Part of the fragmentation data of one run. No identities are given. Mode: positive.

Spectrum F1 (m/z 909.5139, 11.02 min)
[906.8335/20 842.7654/11 838.8327/21 770.8607/33 769.5178/12 717.8197/12 702.8621/41 634.8742/64 632.2583/21 631.2527/26 629.0763/12 613.2413/33 587.2601/20 581.2817/11 581.2110/23 569.2433/19 566.8875/19 556.8692/11 555.2343/53 538.2287/16 537.2247/42 515.8746/10 511.2832/13 498.9025/30 446.8798/11 439.1388/11 430.9131/34 428.9721/12 414.3625/11 385.2266/10 362.9253/14 310.9165/11 294.9433/17 226.9516/100 173.1641/13 158.9643/38]

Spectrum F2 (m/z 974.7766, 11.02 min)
[929.5627/8 915.3400/9 909.9109/8 904.6715/9 838.8260/13 812.7230/8 807.5964/9 770.8541/15 742.6439/8 703.8683/12 702.8640/38 692.8621/11 669.4631/8 634.8829/17 602.9768/8 597.3212/8 566.8882/8 508.6091/8 498.9210/8 439.5184/9 433.0253/10 430.9151/23 362.9645/14 362.9268/22 296.9453/12 294.9375/23 265.9560/9 263.1140/10 228.1247/9 227.9473/10 226.9513/100 215.9288/15 184.8872/10 177.1095/8 158.9610/10 68.0211/9]

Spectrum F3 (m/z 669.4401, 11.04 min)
[667.4910/23 666.9913/15 666.7501/14 666.4193/10 647.4391/10 640.9482/12 640.4344/11 636.8986/10 635.4495/12 631.4557/10 566.8843/15 533.9822/10 530.8425/10 498.8956/14 469.1426/11 468.8840/10 439.2432/11 431.9118/14 431.3223/12 430.9127/45 389.7766/13 370.2711/9 363.9185/11 362.9208/47 311.3118/11 272.1983/12 265.9681/12 228.9567/10 227.9551/19 226.9502/100 173.1526/10 167.0891/10 158.9633/23 146.1132/12 93.0813/10]

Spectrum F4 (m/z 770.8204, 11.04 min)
[768.6423/9 768.5504/41 768.4866/8 715.0773/8 704.6139/15 702.8932/11 645.4909/6 634.8726/16 594.5580/7 593.5361/12 592.5298/18 568.9022/6 566.8845/18 499.9116/19 498.9054/32 494.5484/7 483.3138/7 476.2084/6 470.9333/6 456.9887/6 442.1566/7 431.9070/10 430.9140/27 388.8341/6 371.1677/7 363.9340/9 362.9283/16 341.0211/9 294.9416/8 242.9225/6 242.1941/8 226.9502/100 226.9075/14 164.2126/6 158.9625/37 155.8049/8]

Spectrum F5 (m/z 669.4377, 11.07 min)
[667.4839/26 667.3790/18 666.9830/14 666.8934/10 666.7752/12 654.7786/12 652.4381/19 640.4346/14 582.7919/11 553.4969/14 535.1060/10 531.8378/11 502.9274/11 499.9104/11 498.8929/28 468.2733/12 431.9190/22 431.1289/11 430.9120/100 401.9293/11 399.1253/10 364.9337/16 363.9312/11 362.9253/73 304.2557/11 288.9192/16 287.1190/11 272.6961/11 272.1981/13 236.1284/11 231.1971/22 226.9518/88 211.9834/14 161.0177/12 158.9610/27]

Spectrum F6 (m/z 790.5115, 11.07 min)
[787.9194/41 773.5447/46 772.5125/66 748.8094/42 744.8555/39 730.4882/41 724.5726/51 721.4634/40 706.7902/40 676.8754/43 658.7977/60 650.8498/48 623.7193/46 557.9351/52 536.5803/44 525.6141/49 516.0851/40 515.0954/48 514.9147/41 490.8873/41 475.2718/51 472.8841/38 438.1826/39 437.1791/39 386.2805/47 386.2453/45 374.2692/59 354.9019/40 350.8680/40 284.2933/44 256.2276/42 246.8596/39 226.9495/100 180.9032/38 158.9622/51 146.1184/44]

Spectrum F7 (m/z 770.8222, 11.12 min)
[768.5582/51 768.4472/8 767.4991/7 754.7707/8 704.6169/11 702.8680/11 636.8769/10 635.8767/11 635.5516/8 631.4041/8 592.5212/34 567.9006/11 566.8905/28 566.8286/7 524.5623/9 498.8995/33 495.5739/7 432.9133/14 431.9034/8 430.9160/42 420.8327/8 372.1519/8 363.9295/8 363.2070/8 362.9288/36 339.0851/8 296.2733/8 294.9390/7 278.2130/8 262.8233/8 260.9264/8 227.9501/8 226.9500/100 218.9160/8 201.1866/9 158.9620/41]

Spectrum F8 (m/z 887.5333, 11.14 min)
[703.4122/9 697.4288/10 611.2739/14 610.2736/19 609.3480/10 609.2703/73 608.2577/32 593.2737/21 592.2639/60 591.2621/100 560.2430/17 559.2314/27 551.2636/7 550.2493/12 549.2477/21 548.2423/14 537.2568/8 536.2701/8 532.2431/13 531.2420/33 524.9742/9 521.2469/11 516.3008/8 516.2500/8 515.2465/7 514.2362/9 503.2411/10 492.2714/7 486.2010/8 459.2236/7 451.2670/7 447.9066/9 362.9253/10 228.2003/7 226.9513/30 158.9647/11]

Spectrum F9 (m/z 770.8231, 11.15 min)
[768.5599/41 768.2723/9 768.0903/9 706.6221/10 704.6162/9 634.9466/9 634.8839/21 593.5323/15 592.5308/17 566.8943/38 551.2925/9 498.9025/45 498.8372/9 498.3350/11 494.2295/9 438.2727/8 430.9144/48 420.8013/10 391.2861/10 367.1863/10 363.9481/11 362.9290/24 301.1793/9 299.1621/8 294.9486/11 274.1820/11 248.7723/9 228.9583/10 227.9869/11 226.9522/100 216.1574/8 215.0615/9 211.7617/8 174.9316/9 158.9646/25 71.0448/10]

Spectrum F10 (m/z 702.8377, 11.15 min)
[700.6351/6 670.9588/7 670.4640/15 669.9759/11 669.4661/21 657.4947/7 637.5017/7 636.4432/6 611.4279/7 598.2520/6 566.8864/27 522.6193/6 499.9106/7 498.9041/19 434.8919/8 432.9175/7 431.9171/10 430.9158/57 417.3302/6 388.8805/6 367.2015/7 362.9271/33 362.8630/7 359.2213/6 332.1842/7 319.0587/8 294.9318/7 241.1009/6 227.9585/7 226.9523/100 168.8496/8 162.0775/7 162.0229/6 158.9644/24 157.9850/8 90.9781/12]

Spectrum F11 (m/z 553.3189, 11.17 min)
[551.6287/13 550.7081/5 550.6312/18 550.4022/5 546.9961/5 534.5612/5 533.9724/5 508.5381/8 507.5646/5 500.2825/5 499.4548/7 499.2865/12 498.2796/26 497.2804/100 493.5568/5 472.3675/5 459.2242/6 447.3686/6 442.2100/6 441.2170/12 417.7487/5 396.6621/5 373.2170/7 372.1719/5 371.1628/6 362.9242/5 352.8970/7 299.3478/6 284.9092/5 282.2783/8 281.2961/5 271.1584/8 266.7814/8 252.0347/6 224.9349/5 213.0319/5]

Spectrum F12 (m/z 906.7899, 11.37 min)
[838.8389/13 771.8610/14 770.8489/14 770.3080/12 702.8685/22 636.8798/11 635.8881/13 634.8770/41 633.2497/18 632.2549/20 631.2539/39 625.2092/10 614.2507/24 588.2534/16 587.2667/15 586.2108/11 581.2170/53 575.2557/18 568.0384/11 566.8936/17 557.2140/22 556.2415/17 555.2378/39 537.2311/62 514.2234/17 512.2381/14 498.9090/18 483.8116/10 480.1371/11 430.9155/29 362.9265/17 315.9411/14 309.3186/10 294.9404/12 243.9426/11 226.9521/100]

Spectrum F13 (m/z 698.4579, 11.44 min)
[696.0021/10 695.5961/13 695.4786/8 669.4656/10 634.8724/11 633.4816/8 632.9457/10 627.2456/11 617.8654/9 611.9285/10 566.8854/42 566.8337/13 538.9961/11 530.8535/8 500.9051/8 430.9120/44 422.8790/8 420.8738/11 391.2380/7 379.9208/7 376.0901/7 363.9320/8 362.9290/16 352.8030/9 312.2952/10 311.3377/8 311.2921/11 260.0978/9 226.9515/100 175.1207/10 158.9669/22 81.9734/14]

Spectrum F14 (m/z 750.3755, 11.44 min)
[746.8700/6 713.3819/13 712.3776/17 711.3778/33 710.3790/47 709.3799/100 695.3370/9 694.3508/5 693.3483/8 690.5067/5 680.3309/5 653.3123/5 625.0444/5 612.9037/5 583.8804/10 498.8805/5 473.1629/7 463.2841/5 458.8355/5 447.9021/5 430.8909/5 364.9236/6 363.9586/5 362.9254/9 350.2209/6 303.1470/5 273.1870/5 270.9810/5 264.2709/5 236.9221/5 226.9514/19 189.0426/5 175.9539/5 172.0007/5 158.9667/6 90.9760/5]

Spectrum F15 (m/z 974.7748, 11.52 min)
[971.7356/9 971.4977/12 931.5164/12 909.5615/9 906.2034/11 872.8051/9 839.5377/9 838.8413/19 770.8531/24 703.8572/9 702.8616/28 657.2015/9 655.4119/9 636.8966/9 634.8769/12 625.4667/9 567.8949/11 566.8839/9 540.9008/10 511.2240/9 498.8991/13 498.0934/10 472.8940/9 431.9156/11 430.9126/36 425.8979/10 388.4123/10 363.9485/11 362.9295/27 343.1282/9 294.9395/23 277.1848/10 271.0593/9 226.9525/100 158.9650/33 132.9847/9]

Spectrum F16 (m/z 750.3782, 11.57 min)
[713.3871/2 712.3812/19 711.3810/47 710.3851/45 709.3822/100 693.3457/3 226.9515/2]

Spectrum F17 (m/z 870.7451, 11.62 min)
[868.6639/10 867.6691/14 867.5611/12 832.2889/10 831.3360/10 831.2838/9 830.2667/11 828.8053/9 827.5052/10 754.6601/13 737.5960/12 703.8525/9 690.0398/9 666.8225/10 660.8129/9 634.9270/19 634.8823/19 603.3273/10 601.0759/9 598.2151/9 591.5698/10 584.2458/13 583.2205/9 566.8870/26 510.8096/12 498.8954/19 430.9180/23 363.9312/12 362.9215/24 329.2402/12 301.2193/11 294.9379/12 242.9222/12 226.9526/100 213.1676/9 158.9628/14]

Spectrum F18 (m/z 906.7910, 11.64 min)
[904.5719/12 903.5615/9 770.8464/13 702.8618/27 634.8706/18 631.2380/34 625.2617/9 614.2386/8 607.2444/9 588.2955/8 587.2657/10 581.2213/17 572.2460/8 568.8795/8 566.8882/20 565.2319/8 555.2379/18 538.2474/15 538.2149/8 537.2269/36 516.4958/7 513.2714/7 498.9041/7 431.9055/7 430.9092/28 363.9301/13 362.9240/27 331.8263/9 301.2011/8 295.9397/8 286.9871/7 227.9521/10 226.9513/100 191.1379/8 158.9662/12 109.1009/8]

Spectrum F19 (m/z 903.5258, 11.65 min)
[901.2130/12 900.6938/10 900.4454/8 884.6359/8 838.7982/11 770.8329/36 702.8654/12 676.4706/8 673.5801/9 634.8779/23 626.2974/10 626.2567/10 625.2535/27 607.2561/9 566.8851/16 566.2471/9 565.2395/18 538.2482/23 537.2458/10 522.3015/10 503.2300/8 499.8963/14 492.2632/8 488.8647/14 430.9133/14 385.1815/8 381.2971/8 363.9301/8 362.9285/26 294.9374/22 228.9538/8 227.9616/8 226.9501/100 200.9486/9 178.2307/8 158.9634/8]

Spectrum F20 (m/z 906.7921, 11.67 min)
[904.5618/15 903.5595/12 846.3452/5 828.8068/5 770.8649/13 702.9776/6 702.8641/18 700.5050/5 635.8790/6 634.8699/10 632.2634/8 631.2468/7 626.2640/11 625.2598/8 587.2631/6 581.2864/6 581.2039/13 566.8924/7 566.2439/7 565.2441/13 555.2365/6 539.2582/6 538.2518/15 537.2339/7 526.7115/6 521.2543/6 498.8997/6 438.4916/5 430.9117/25 415.0189/6 362.9268/14 294.9412/7 235.1303/6 226.9507/100 222.9836/6 158.9659/13]

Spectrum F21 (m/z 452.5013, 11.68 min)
[450.9995/85 450.7459/68 449.4074/75 440.7165/72 436.4901/100 422.2630/58 420.2206/68 415.2257/67 413.2854/87 383.1497/72 371.1673/88 340.8650/72 273.9078/60 254.2825/62 227.2627/60 216.9254/83 198.2167/67 187.1455/80 158.9717/78 87.9454/67]

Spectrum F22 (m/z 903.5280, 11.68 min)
[838.8581/8 772.0646/9 770.8564/31 740.9252/9 702.8577/10 634.8817/17 631.4743/9 631.2515/8 625.6365/9 625.2626/23 609.2482/12 607.2477/19 587.2430/9 583.8995/8 568.8918/9 566.9363/9 566.8827/16 565.2550/15 539.2657/12 538.2516/17 537.2513/9 521.2534/9 503.2508/20 498.8957/22 466.2444/9 430.9151/17 418.8591/9 411.4344/9 380.9688/8 363.9319/14 362.9246/30 306.8938/10 294.9344/15 226.9522/100 216.9271/8 111.1208/9]

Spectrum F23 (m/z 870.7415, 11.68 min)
[868.6589/10 832.2986/11 830.2964/9 802.7168/8 733.9589/9 702.8510/13 668.8502/8 634.8852/13 600.4575/9 566.8885/20 559.5177/9 531.4220/10 527.8129/10 523.6011/11 500.8960/9 498.9080/15 481.1968/9 466.5237/8 430.9125/54 419.3521/8 395.8017/8 378.8973/9 369.0640/10 364.2015/9 363.9243/10 362.9215/38 361.3434/8 337.1968/11 300.9644/8 254.9335/9 228.9519/19 226.9523/100 190.9325/12 184.0978/8 158.9645/12 147.1189/10]

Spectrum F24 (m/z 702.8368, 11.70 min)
[700.4943/7 700.0171/8 699.4924/11 669.9855/7 663.4412/7 640.4076/7 635.8929/7 631.4141/8 566.8917/13 525.3329/8 498.9557/8 498.9008/29 432.9203/18 431.9176/12 430.9678/13 430.9163/89 425.1305/7 401.2207/19 378.2350/8 362.9832/8 362.9253/30 362.1761/7 362.1458/12 361.1367/13 349.0857/8 346.1603/10 345.1601/52 336.9373/8 324.8714/8 294.9407/11 289.1010/19 226.9520/100 206.7718/8 162.0756/7 158.9640/50 147.1133/10]

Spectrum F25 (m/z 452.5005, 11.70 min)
[450.3065/49 449.1796/50 437.5031/39 436.4734/64 430.9155/48 410.9783/46 385.1891/79 385.1671/49 375.8198/49 338.3599/51 333.2178/55 319.0400/56 294.1840/61 283.3286/59 281.6895/45 273.1733/45 268.8523/49 267.9980/54 254.2860/60 230.2456/45 228.2778/51 226.9497/100 226.2552/46 158.9566/46]

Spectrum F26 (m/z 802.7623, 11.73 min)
[800.7231/12 770.8405/9 765.8479/9 759.9551/9 713.5311/10 665.0292/10 661.8714/9 634.8836/17 601.0799/9 599.8631/10 598.8229/9 567.8888/11 566.8902/12 551.4985/9 528.8404/9 498.9069/36 458.2670/12 432.9491/11 430.9076/28 397.2271/10 364.9185/10 362.9291/31 330.1432/11 294.9421/22 283.9713/10 259.0675/9 256.9545/11 243.9353/9 226.9528/100 216.9175/11 203.8113/9 175.0701/12 158.9642/26 146.1208/10 138.1118/11 128.0552/10]

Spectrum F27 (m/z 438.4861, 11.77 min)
[394.4002/20 372.1562/15 371.1986/25 371.1618/100 369.1394/24 353.9205/26 303.8950/26 301.1707/22 255.0091/25 242.2833/25 236.9029/22 232.9739/27 187.1477/24]

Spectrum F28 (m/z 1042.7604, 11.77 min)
[1017.1797/9 975.8118/9 975.3394/10 970.2804/11 907.8199/11 906.8384/10 839.8936/10 838.8427/18 836.4826/12 802.7709/10 771.8512/13 770.9071/10 770.8547/23 699.4657/9 676.8189/9 634.8802/18 566.8873/11 500.8946/9 498.8971/23 494.5852/9 432.9265/13 430.9639/9 430.9113/43 430.5179/11 379.1635/11 363.9291/12 362.9268/45 294.9388/10 265.9616/10 242.9218/10 228.9554/12 227.9616/10 226.9505/100 200.9547/9 158.9664/18 146.1208/11]

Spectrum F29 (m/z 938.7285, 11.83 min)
[936.7585/8 934.8685/8 770.8591/14 727.3352/10 704.4968/8 702.8640/11 699.2874/9 694.3071/8 667.2028/10 645.2000/9 634.8663/15 599.2328/8 597.4413/11 566.8786/12 554.8282/8 503.5220/8 501.9646/9 499.8919/8 464.3588/8 431.9068/10 430.9116/25 420.8810/9 364.9228/13 363.9258/12 362.9214/34 354.9024/8 353.0415/8 345.2397/10 294.9362/15 291.9416/8 278.1163/12 228.9485/16 227.9560/8 226.9516/100 158.9603/18 121.8952/8]

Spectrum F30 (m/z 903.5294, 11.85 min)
[886.5464/10 838.8331/19 771.8720/7 770.8479/14 703.8671/10 702.8654/14 634.8753/23 626.2679/18 625.2630/36 608.2494/15 607.2567/19 581.2912/12 579.2542/6 575.2795/7 566.8897/9 566.2490/12 565.2446/39 549.2517/10 540.2703/6 539.2580/27 538.2560/57 537.2517/33 523.2851/8 521.2542/10 520.2521/8 504.2528/8 503.2405/9 498.8993/7 494.2669/9 430.9140/19 362.9250/34 294.9390/9 288.9234/7 227.9471/6 226.9527/100 158.9633/13]

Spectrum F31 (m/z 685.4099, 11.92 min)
[683.4311/26 681.3693/20 661.7872/19 643.0198/22 638.9788/26 620.4410/20 593.7905/28 582.9097/19 582.3909/21 566.8973/28 552.9001/22 547.5409/21 530.9179/22 495.2600/27 494.5669/20 477.3239/29 467.0616/20 460.2564/25 430.9150/77 392.0338/24 362.9279/54 300.8886/19 226.9500/100 220.1784/21 216.9214/32 214.1486/24]

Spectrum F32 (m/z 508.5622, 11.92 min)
[506.5713/38 505.8349/62 505.5195/50 498.8229/45 496.1108/28 493.5740/34 492.5564/26 481.3195/33 471.7832/28 470.2542/40 453.7894/28 442.9466/28 441.3002/42 440.1574/31 439.2766/32 439.1490/35 430.9160/37 410.9707/35 375.2533/28 371.1630/100 306.8836/27 303.1506/28 285.3021/42 284.3314/30 284.3029/28 270.3211/50 261.1292/32 257.2747/37 256.3020/33 256.2681/72 244.9507/38 238.8991/32 226.9488/91 197.8500/42 167.0156/28 125.1336/37]

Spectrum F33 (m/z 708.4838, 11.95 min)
[706.4824/10 705.4800/7 665.5360/4 665.4589/12 664.4594/56 663.4558/78 662.1694/5 642.1605/4 608.3949/6 607.3920/27 553.3332/6 552.3292/12 551.3305/52 497.2769/5 496.3400/4 496.2639/34 495.2657/100 495.1652/4 440.2050/8 439.2042/17 439.0377/4 438.8834/5 434.9424/4 419.2604/6 384.1834/4 383.1427/5 363.1685/4 362.9165/5 313.9658/5 290.0969/5 242.9296/4 233.0410/4 226.9505/19 158.9657/8 147.1114/4 61.9861/5]

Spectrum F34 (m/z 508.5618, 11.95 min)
[506.5865/37 506.5400/38 505.3412/39 501.5723/47 492.5469/35 486.7212/40 470.0457/35 453.7797/43 448.7656/47 442.8532/38 440.1518/41 439.2420/34 439.1920/50 439.1360/39 437.9291/35 418.3535/48 416.8446/35 409.1641/40 397.0373/41 372.1744/43 327.2571/40 317.2326/47 307.1897/52 300.9742/37 268.9661/43 268.1540/42 257.2516/37 256.2885/37 256.2589/42 254.2757/49 242.2910/38 239.2369/40 238.2836/43 228.9726/44 226.9474/100 190.1602/40]

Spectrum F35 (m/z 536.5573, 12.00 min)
[534.9360/35 534.5641/25 533.8382/55 532.8804/27 520.5347/36 504.3212/38 493.5589/29 492.5488/20 490.9140/27 490.8258/28 489.8255/33 453.8089/41 453.7665/29 447.9055/29 431.9188/32 426.7929/29 408.2383/35 366.1096/34 354.3812/36 336.9291/30 284.2923/100 282.1866/32 268.3019/28 267.8507/26 267.8018/35 254.2886/26 252.8683/36 226.9578/29 217.8625/35 200.9508/34 184.8893/35 162.9327/31]

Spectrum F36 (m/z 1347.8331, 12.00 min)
[1344.7024/7 1344.5941/6 1330.0018/8 1277.6454/9 1246.7544/6 1210.7159/7 966.8119/8 874.9448/6 848.9792/7 838.8500/6 823.4903/6 801.8351/6 702.8622/15 702.4101/6 701.4251/7 687.4418/16 686.4385/73 685.7015/6 685.4320/100 666.8578/5 651.8693/6 643.1083/6 634.6071/8 578.7251/8 566.9006/10 565.1464/6 506.3165/5 498.9456/6 431.9230/8 430.8960/5 410.8562/7 362.9178/12 285.0321/7 226.9512/11 204.8526/7 174.0237/6]

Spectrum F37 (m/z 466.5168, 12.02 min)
[464.5005/39 463.5503/38 463.2846/36 452.6839/45 416.2936/38 403.2531/45 328.1805/36 294.9291/40 292.9978/35 242.2795/49 236.0379/51 227.9506/47 226.9572/100 158.9631/48]

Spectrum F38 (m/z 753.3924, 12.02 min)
[750.5305/7 750.4887/13 734.5316/7 714.4032/6 713.3969/13 712.3896/22 711.3831/63 710.5659/9 710.3808/46 709.3829/63 695.3422/7 693.3500/9 687.4485/16 686.4418/66 685.4356/100 684.0741/6 663.4526/7 654.2931/7 589.7822/8 561.0967/7 534.8699/7 533.6227/7 488.7975/7 430.9152/9 419.2468/7 380.4296/7 366.9075/7 362.9179/9 327.2258/6 294.9353/6 281.9005/6 227.9580/13 226.9529/34 201.0656/6 158.9653/18 80.9532/7]

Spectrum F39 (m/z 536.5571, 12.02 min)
[534.6254/33 534.5615/100 534.4506/40 534.0525/42 533.8756/52 533.5905/53 533.4496/31 533.4021/37 529.2458/47 520.5897/45 504.7258/41 494.5335/34 494.1670/40 492.5491/47 488.5335/47 471.2779/38 465.7768/43 434.2277/34 404.9254/43 322.3122/42 288.8091/34 284.2966/76 282.2849/72 273.7864/48 255.2613/43 254.2893/42 231.0564/44 226.9505/84 222.1467/36 212.2425/49 208.0993/43 179.1097/39 165.0513/40 158.9594/37 99.0958/42]

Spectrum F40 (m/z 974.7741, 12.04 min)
[972.4738/9 907.3644/7 906.8110/10 840.8318/13 838.8381/26 770.8547/15 718.4782/8 704.8956/8 702.9329/7 702.8674/24 694.1958/7 686.4343/16 685.4216/7 676.1609/7 674.1534/7 634.8856/14 610.3072/8 566.8984/21 519.4309/9 494.5667/10 492.2190/8 481.5174/9 439.8872/8 430.9146/36 362.9258/41 311.2523/8 309.1654/7 309.1270/7 294.9365/12 256.2645/9 234.8993/7 226.9526/100 198.1335/7 180.0890/8 158.9600/11 108.9024/8]

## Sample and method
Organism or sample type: Cyanobacteria
MS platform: maXis
Preparation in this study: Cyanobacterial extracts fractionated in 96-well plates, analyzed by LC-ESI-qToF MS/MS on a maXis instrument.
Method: LC-ESI-qToF MS/MS, maXis
Dataset: Cyanobacteria
